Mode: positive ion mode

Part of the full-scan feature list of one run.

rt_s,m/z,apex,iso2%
43,613.874,5.3e1,-
43,452.902,5.1e1,-
43,498.896,4.8e1,-
43,110.264,4.8e1,-
43,327.893,4.2e1,-
43,481.851,4.1e1,-
43,116.987,3.9e1,-
43,611.889,3.6e1,-
43,298.943,2.9e1,-
43,483.851,2.7e1,-
43,156.016,2.0e1,-
43,244.947,1.4e1,-
43,816.785,1.3e1,-
43,215.915,7.2e1,-
43,300.902,6.3e1,-
43,256.941,6.2e1,-
43,244.869,6.2e1,-
43,441.880,6.0e1,-
43,610.881,5.0e1,-
43,301.898,4.7e1,-
43,117.944,3.8e1,-
43,123.041,3.7e1,-
43,115.989,3.5e1,-
43,703.782,3.3e1,-
43,153.036,2.7e1,-
43,482.849,2.6e1,-
43,683.813,2.1e1,-
43,110.309,1.8e1,-
43,228.970,1.5e1,-
43,312.897,1.3e1,-
44,558.829,4.1e1,-
44,133.000,3.8e1,-
44,285.892,3.2e1,-
44,399.823,1.8e1,-
44,186.959,1.7e1,-
44,589.814,1.6e1,-
44,266.931,1.4e1,-
44,678.810,1.4e1,-
44,127.024,1.4e1,-
44,152.038,3.0e1,-
44,149.951,3.0e1,-
47,1204.400,6.9e1,-
47,459.777,6.0e1,-
47,1031.508,4.9e1,-
47,1174.421,4.0e1,-
48,207.892,6.7e1,-
48,1234.417,3.6e1,-
50,106.051,3.9e1,-
50,133.061,4.2e1,-
52,176.102,7.0e1,-
52,177.063,3.9e1,-
52,118.085,5.1e1,-
52,127.041,3.2e1,-
56,115.039,4.8e1,-
56,385.086,2.8e1,-
56,104.072,2.4e1,-
56,177.058,2.2e1,-
56,307.100,5.2e1,-
56,253.068,5.0e1,-
56,120.064,3.3e1,-
57,441.099,5.7e1,-
57,514.124,4.8e1,-
57,708.215,4.6e1,-
57,491.185,6.3e1,-
57,883.246,6.2e1,-
57,1054.305,4.2e1,-
57,1751.521,3.2e1,-
57,381.547,3.1e1,-
57,133.060,3.1e1,-
57,1125.329,2.9e1,-
57,1055.321,2.7e1,-
57,1038.329,1.6e1,-
58,541.133,7.3e1,-
58,696.217,6.5e1,-
58,558.082,6.3e1,-
58,1408.404,6.2e1,-
58,484.119,5.4e1,-
58,265.016,4.7e1,-
58,1750.015,4.2e1,-
58,174.077,3.6e1,-
58,867.784,2.9e1,-
58,1080.279,2.6e1,-
58,541.628,2.4e1,-
58,134.046,7.4e1,-
58,219.101,6.6e1,-
58,462.188,5.8e1,-
58,354.102,3.9e1,-
58,1543.368,3.5e1,-
58,673.169,2.6e1,-
59,1118.221,2.6e1,-
59,486.028,1.9e1,-
59,778.112,1.4e1,-
59,859.113,7.2e1,-
59,836.113,5.3e1,-
59,643.158,5.2e1,-
59,805.170,4.4e1,-
59,861.109,2.9e1,-
59,1202.222,2.3e1,-
59,553.052,2.3e1,-
59,798.111,1.6e1,-
60,643.171,6.2e1,-
60,138.052,4.1e1,-
60,838.119,2.2e1,-
60,614.051,1.3e1,-
60,448.168,5.8e1,-
60,839.134,2.8e1,-
61,739.161,7.4e1,-
61,837.133,6.6e1,-
61,558.091,4.3e1,-
61,874.081,3.2e1,-
61,378.015,1.3e1,-
62,261.041,6.7e1,-
63,163.061,2.0e1,-
63,514.121,1.6e1,-
63,306.006,2.2e1,-
64,495.016,4.2e1,-
64,455.025,2.3e1,-
64,463.061,2.2e1,-
64,487.030,1.6e1,-
64,322.078,2.9e1,-
65,348.065,3.6e1,-
65,230.989,2.0e1,-
66,348.073,5.2e1,-
66,127.036,4.8e1,-
66,366.115,1.9e1,-
66,143.032,1.9e1,-
67,205.954,2.7e1,-
67,494.012,2.1e1,-
67,275.992,5.6e1,-
67,134.042,3.0e1,-
67,131.048,1.6e1,-
68,325.037,2.1e1,-
69,139.038,3.6e1,-
69,106.046,1.4e1,-
70,129.017,1.4e1,-
70,111.041,1.2e1,-
70,322.090,2.5e1,-
70,102.055,1.8e1,-
70,120.065,1.2e1,-
71,325.040,4.1e1,-
71,276.121,4.8e1,-
71,264.017,1.4e1,-
72,130.050,6.6e1,-
72,113.965,2.2e1,-
72,489.179,1.2e1,-
73,396.038,5.8e1,-
73,141.959,2.8e1,-
73,514.129,1.7e1,-
73,486.035,1.6e1,-
74,130.961,1.5e1,-
75,138.054,2.2e1,-
75,242.986,5.8e1,-
75,277.103,3.6e1,-
75,158.962,2.7e1,-
75,101.023,1.8e1,-
76,242.991,4.5e1,-
76,136.060,1.9e1,-
76,152.060,3.5e1,-
76,113.022,1.4e1,-
77,127.039,4.3e1,-
77,543.062,2.2e1,-
78,115.041,2.0e1,-
78,279.024,1.8e1,-
79,136.063,5.3e1,-
79,136.059,7.3e1,-
79,157.012,2.2e1,-
79,351.070,1.5e1,-
80,124.036,2.8e1,-
80,175.108,2.2e1,-
80,185.005,6.4e1,-
80,169.010,4.9e1,-
80,396.030,3.9e1,-
80,189.038,3.0e1,-
80,133.054,1.6e1,-
81,130.967,2.3e1,-
82,247.038,2.0e1,-
83,115.038,2.5e1,-
84,407.992,2.0e1,-
84,102.056,1.5e1,-
84,469.962,1.4e1,-
85,246.983,3.0e1,-
85,401.957,1.9e1,-
85,104.054,4.6e1,-
85,308.094,2.1e1,-
85,123.053,1.7e1,-
85,406.998,1.4e1,-
86,285.959,1.6e1,-
86,275.993,2.1e1,-
86,115.036,1.6e1,-
87,130.961,2.1e1,-
87,601.075,1.6e1,-
88,348.078,3.8e1,-
88,227.013,4.6e1,-
88,127.039,2.0e1,-
88,463.979,1.9e1,-
88,301.985,1.3e1,-
88,443.968,1.3e1,-
89,461.968,3.2e1,-
89,228.047,1.9e1,-
89,148.059,3.4e1,-
